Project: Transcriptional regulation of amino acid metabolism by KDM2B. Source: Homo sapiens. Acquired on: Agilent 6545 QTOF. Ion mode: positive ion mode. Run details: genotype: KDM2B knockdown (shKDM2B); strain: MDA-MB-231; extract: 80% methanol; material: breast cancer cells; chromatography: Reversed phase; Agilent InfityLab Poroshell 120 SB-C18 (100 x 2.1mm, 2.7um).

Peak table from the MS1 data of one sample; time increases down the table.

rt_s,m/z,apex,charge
471,682.0682,1.6e5,-
471,375.2230,1.1e6,-
471,950.6896,2.5e5,-
471,594.5595,2.4e5,-
471,277.6352,2.3e5,-
471,371.2068,2.0e5,2
472,524.2540,6.7e5,1
472,366.2015,4.6e5,1
472,540.2480,4.0e5,1
473,277.1180,3.0e5,-
473,427.9110,3.4e5,-
473,446.2581,2.8e5,1
473,412.2085,2.8e5,1
473,584.6125,1.7e5,-
474,415.2529,6.8e5,1
474,460.3105,5.0e5,1
474,476.2871,2.5e5,1
475,285.6095,1.3e6,3
475,344.2056,1.6e5,-
476,274.1643,1.2e6,1
476,206.0806,4.4e5,1
476,249.7446,3.4e5,-
476,497.4793,3.2e5,-
476,286.1642,3.0e5,-
476,726.8946,2.1e5,2
476,456.2811,1.8e5,-
476,527.8964,1.6e5,-
476,465.5286,1.6e6,-
476,527.2949,1.0e6,-
476,658.8682,9.4e5,2
476,659.1170,8.4e5,-
476,527.0939,7.9e5,1
476,527.4959,7.0e5,-
476,658.6159,6.1e5,1
476,373.2434,4.6e5,-
476,439.5809,3.8e5,3
476,439.7472,3.8e5,-
476,466.0301,3.8e5,-
476,929.5494,3.6e5,2
476,877.8194,3.5e5,3
